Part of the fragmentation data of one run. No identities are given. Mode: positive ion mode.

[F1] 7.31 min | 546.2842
86.0903: 9
91.0473: 6
105.0653: 6
120.9623: 9
123.0396: 10
184.0724: 100
207.9991: 12
337.2769: 15
361.2734: 15
362.2768: 9

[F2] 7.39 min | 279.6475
86.0921: 33
104.1043: 27
112.9866: 26
124.9965: 100
136.9284: 22
180.9566: 19
181.0247: 29
184.0724: 94
198.9653: 26
240.1014: 60

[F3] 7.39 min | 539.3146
86.0918: 17
95.0802: 8
104.1036: 21
146.9794: 85
184.0726: 11
240.1004: 14
337.2748: 100
338.2784: 11
359.2535: 9
483.2486: 52

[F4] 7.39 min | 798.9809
104.1029: 43
146.9800: 47
184.0710: 56
240.0990: 31
337.2737: 60
371.1796: 25
483.2507: 79
539.3158: 48
542.3235: 100
543.3281: 26

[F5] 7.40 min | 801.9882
104.1032: 38
146.9799: 55
184.0722: 64
240.0998: 40
337.2738: 66
483.2490: 98
484.2484: 26
539.3160: 68
539.8159: 33
542.3234: 100

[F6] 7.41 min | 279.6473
86.0912: 31
95.0830: 17
104.1028: 30
112.9892: 23
124.9975: 36
130.9982: 24
166.0613: 28
180.9575: 25
184.0720: 100
240.0998: 49

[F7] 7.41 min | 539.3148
86.0916: 8
104.1036: 4
124.9969: 5
146.9795: 17
184.0720: 100
337.2745: 20
338.2776: 3
483.2495: 10
484.2599: 2

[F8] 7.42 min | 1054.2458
184.0714: 68
212.1006: 20
259.1054: 21
341.1464: 19
358.1726: 100
359.1735: 17
483.2486: 26
520.3435: 26
542.3203: 58
566.3315: 18

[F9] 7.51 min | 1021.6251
104.1023: 31
184.0714: 34
483.2453: 13
502.3322: 10
503.3380: 4
520.3417: 100
521.3420: 22
522.3520: 5
542.3213: 19
543.3188: 8

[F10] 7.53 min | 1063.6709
104.1040: 46
184.0715: 63
483.2508: 26
520.3420: 100
521.3469: 30
542.3226: 37
543.3298: 9
544.3401: 93
545.3453: 28
566.3261: 10

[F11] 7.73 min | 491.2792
86.0923: 11
95.0821: 2
104.1030: 33
124.9962: 11
166.0609: 4
184.0717: 100
313.2783: 7
478.3325: 4

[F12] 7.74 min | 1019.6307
104.1031: 17
184.0715: 24
339.2874: 3
459.2504: 6
478.3290: 6
496.3410: 100
497.3451: 23
498.3474: 4
518.3261: 12
519.3232: 3

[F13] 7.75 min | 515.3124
86.0917: 7
104.1035: 53
105.1072: 4
146.9793: 13
184.0742: 5
313.2732: 23
415.2252: 4
459.2480: 100
460.2498: 15
478.3324: 4

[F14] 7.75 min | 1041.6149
104.1036: 57
184.0732: 18
339.2897: 15
340.2929: 7
459.2492: 73
460.2541: 13
496.3404: 25
518.3227: 100
519.3256: 22
520.3334: 7

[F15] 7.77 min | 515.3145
86.0919: 9
104.1027: 50
146.9792: 25
181.0794: 6
184.0729: 8
313.2753: 36
314.2771: 4
459.2492: 100
460.2523: 17
478.3344: 8

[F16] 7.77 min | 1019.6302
104.1028: 47
184.0715: 52
339.2925: 24
459.2530: 14
478.3346: 10
496.3407: 100
497.3447: 28
518.3242: 31
519.3290: 11
546.3588: 11

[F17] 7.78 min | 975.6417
104.1022: 19
184.0722: 42
339.2886: 12
459.2426: 5
478.3295: 6
496.3400: 100
497.3451: 18
498.3488: 8
502.3189: 4
518.3329: 5

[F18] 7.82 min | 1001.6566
146.9783: 5
184.0719: 100
185.0748: 9
339.2905: 9
485.2642: 18
486.2605: 5
522.3566: 28
523.3608: 10
544.3400: 30
545.3372: 14

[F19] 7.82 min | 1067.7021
104.1033: 8
146.9799: 8
184.0724: 37
339.2891: 8
485.2653: 39
486.2711: 9
522.3555: 16
544.3381: 100
545.3417: 31
546.3514: 11

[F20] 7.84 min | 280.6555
86.0922: 35
104.1029: 34
112.9884: 18
124.9962: 43
136.9288: 17
162.9448: 20
180.9549: 16
181.0233: 13
184.0723: 100
240.1014: 46

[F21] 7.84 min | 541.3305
83.0801: 6
86.0922: 21
104.1037: 9
146.9797: 100
184.0717: 8
240.0994: 9
339.2902: 98
340.2941: 19
485.2650: 50
486.2692: 8

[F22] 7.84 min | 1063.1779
104.1043: 9
184.0723: 39
485.2635: 45
486.2685: 17
522.3555: 18
541.3287: 14
541.8301: 11
544.3386: 100
545.3420: 36
802.0021: 16

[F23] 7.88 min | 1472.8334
186.1257: 10
214.1207: 12
283.1406: 8
328.1617: 16
496.2497: 17
497.2417: 15
609.3362: 100
610.3270: 30
611.3224: 17
819.4711: 8

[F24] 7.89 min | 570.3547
86.0925: 8
104.1031: 31
123.0382: 12
124.9952: 12
181.0818: 8
184.0714: 100
185.0760: 9
389.3021: 18
481.2228: 7
570.3627: 9

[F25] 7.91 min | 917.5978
216.0639: 12
266.2876: 24
284.2945: 13
339.2893: 100
340.2954: 37
438.2999: 53
439.3063: 18
480.3088: 48
482.3630: 32
789.9891: 22

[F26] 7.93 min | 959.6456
104.1026: 27
184.0718: 31
339.2901: 6
482.3598: 6
485.2612: 7
504.3460: 14
522.3574: 100
523.3615: 27
524.3632: 6
544.3397: 4

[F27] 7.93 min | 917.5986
104.1046: 26
339.2930: 55
438.2995: 27
482.3657: 100
483.3676: 22
485.2654: 40
522.3601: 28
544.3367: 49
677.9717: 31
789.9843: 34

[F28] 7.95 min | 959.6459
104.1027: 35
184.0715: 43
480.3454: 4
485.2663: 15
486.2729: 6
504.3478: 8
522.3569: 100
523.3610: 29
544.3414: 19
545.3409: 8

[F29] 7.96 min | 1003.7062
104.1025: 38
184.0715: 39
480.3461: 44
481.3481: 14
482.3645: 19
485.2645: 13
504.3436: 11
522.3561: 100
523.3592: 32
544.3363: 17

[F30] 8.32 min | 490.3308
95.0824: 16
105.0662: 10
123.0789: 7
155.0069: 11
209.0766: 7
318.3161: 100
319.3178: 14
336.3302: 26
416.2926: 10
490.3282: 9

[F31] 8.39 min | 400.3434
85.0239: 100
85.0959: 4
86.0283: 5
123.0785: 2
123.1138: 4
144.0989: 8
239.2361: 3
341.2704: 13
400.3420: 48

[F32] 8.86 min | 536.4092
86.0903: 17
104.1029: 100
107.0822: 6
123.0426: 8
124.9964: 32
184.0720: 48
185.0752: 7
281.1328: 5
534.3856: 11
536.4084: 31

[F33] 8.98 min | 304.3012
80.0446: 18
304.3005: 100

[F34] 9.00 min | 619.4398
123.0384: 5
251.1267: 3
255.1144: 3
281.1400: 3
307.1463: 3
329.1631: 3
363.2900: 4
477.9861: 3
540.0143: 3
619.4395: 100

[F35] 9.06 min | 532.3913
123.0394: 24
123.0782: 20
181.0807: 12
532.3879: 100

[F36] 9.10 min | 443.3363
121.0584: 6
123.0379: 9
163.0714: 5
181.0780: 4
197.0779: 4
441.2352: 10
443.3367: 100

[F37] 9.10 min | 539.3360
95.0839: 7
98.9802: 16
121.0988: 7
123.0385: 11
155.0080: 14
173.0196: 5
181.0820: 8
229.0420: 5
367.3233: 100
368.3241: 33

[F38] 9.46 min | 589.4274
123.0387: 9
137.0566: 9
138.0609: 4
179.0667: 4
181.0827: 7
195.0938: 6
197.0715: 4
255.1224: 5
311.1454: 5
589.4317: 100

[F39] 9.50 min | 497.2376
89.0555: 33
123.0390: 34
133.0827: 75
137.0540: 34
181.0842: 28
193.0845: 26
223.0901: 26
251.1214: 28
267.1173: 29
322.3477: 100

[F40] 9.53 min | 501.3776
123.0374: 16
137.0548: 7
153.0770: 5
193.0857: 6
209.0789: 5
285.0970: 5
343.1930: 5
447.3429: 5
501.3771: 100

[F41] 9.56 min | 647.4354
123.0387: 7
181.0816: 4
184.0714: 4
197.0758: 5
209.0754: 4
325.1642: 4
343.1946: 100
344.1979: 22
361.2064: 16
362.2056: 4

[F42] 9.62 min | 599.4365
123.0386: 18
181.0831: 9
209.0796: 11
253.1018: 7
319.1950: 73
320.1985: 24
337.1686: 7
337.2062: 100
338.2094: 22
355.2152: 11

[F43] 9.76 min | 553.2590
99.0405: 9
119.0832: 7
123.0417: 7
137.0531: 7
163.0728: 9
181.0825: 8
253.1120: 7
307.1518: 9
309.1654: 8
553.2581: 100

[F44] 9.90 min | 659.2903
193.0848: 4
197.0787: 3
209.0763: 3
223.0934: 3
267.1202: 3
325.1587: 3
351.2264: 3
583.2479: 4
639.3108: 3
659.2885: 100

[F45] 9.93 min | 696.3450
184.0733: 11
337.0236: 7
393.0904: 15
525.1819: 13
581.2436: 53
582.2426: 15
637.3031: 17
638.3181: 8
659.2890: 100
660.2899: 22

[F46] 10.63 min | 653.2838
99.0213: 24
147.1136: 20
329.0993: 26
353.0020: 39
409.0652: 62
410.0651: 21
541.1580: 69
597.2219: 100
598.2223: 38
653.2827: 57

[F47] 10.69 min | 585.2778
123.0388: 12
181.0832: 6
193.0822: 6
195.1012: 5
197.0761: 6
237.1106: 6
251.1311: 5
299.1404: 100
300.1434: 17
329.1573: 5

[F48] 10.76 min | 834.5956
123.0390: 14
137.0544: 11
184.0719: 100
236.2374: 75
237.2460: 12
254.2490: 13
264.2710: 62
265.2733: 13
282.2803: 12
492.4826: 36

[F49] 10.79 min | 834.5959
123.0387: 23
184.0716: 100
195.1016: 13
223.0926: 12
236.2376: 84
237.2389: 13
254.2476: 15
264.2701: 54
265.2744: 11
492.4786: 34

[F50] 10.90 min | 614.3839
123.0388: 23
126.0521: 20
138.0529: 79
168.0645: 20
186.0751: 14
252.2703: 15
264.2693: 100
265.2697: 25
282.2770: 19
520.5148: 12

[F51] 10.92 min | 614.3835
123.0383: 13
126.0522: 10
138.0522: 75
139.0573: 11
168.0643: 16
237.1123: 11
252.2684: 16
264.2681: 100
265.2708: 13
282.2795: 12

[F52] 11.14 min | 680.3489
184.0719: 6
223.0515: 8
271.2050: 6
279.1132: 10
453.1228: 8
509.1865: 25
565.2495: 7
621.3134: 7
643.2941: 100
644.2971: 22

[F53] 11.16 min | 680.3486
123.0383: 5
184.0728: 18
223.0531: 9
271.2046: 5
279.1163: 9
453.1245: 9
509.1855: 19
565.2522: 7
643.2934: 100
644.2980: 24

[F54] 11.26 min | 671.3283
123.0381: 17
137.0544: 15
181.0848: 13
184.0726: 100
209.0744: 11
223.0938: 11
237.1111: 14
279.1177: 8
295.1189: 9
313.1678: 10

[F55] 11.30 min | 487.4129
69.0635: 4
97.0587: 4
123.0390: 15
181.0839: 6
209.0787: 9
251.1299: 4
255.1245: 4
485.3544: 4
485.4001: 11
487.4147: 100

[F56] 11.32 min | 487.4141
123.0392: 16
137.0553: 4
195.0943: 4
197.0772: 5
209.0794: 9
223.0923: 4
255.1204: 4
485.3667: 4
485.3993: 14
487.4146: 100

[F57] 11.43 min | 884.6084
123.0395: 3
181.0808: 2
184.0705: 3
193.0863: 2
249.1096: 2
251.1284: 1
269.1398: 1
305.9803: 1
347.0943: 1
884.6071: 100

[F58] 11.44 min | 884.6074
123.0385: 1
184.0740: 2
193.0833: 1
209.0716: 1
255.1218: 1
267.1199: 1
305.9843: 1
397.1913: 1
722.5522: 1
884.6060: 100

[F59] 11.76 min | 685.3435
121.0583: 16
123.0384: 33
137.0545: 21
181.0829: 20
183.0615: 13
184.0717: 100
193.0846: 15
221.1129: 17
255.1198: 30
385.1837: 15

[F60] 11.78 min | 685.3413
121.0617: 12
123.0385: 29
137.0549: 19
181.0827: 13
184.0729: 100
221.1138: 11
237.1093: 21
255.1239: 22
325.1634: 14
341.1591: 16

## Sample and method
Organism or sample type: Homo sapiens
Mass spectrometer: maXis
Material: sputum
Method: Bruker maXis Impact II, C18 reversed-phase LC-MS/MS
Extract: ethyl acetate and methanol
Clinical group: cystic fibrosis
Dataset: Longitudinal CF Sputum Samples
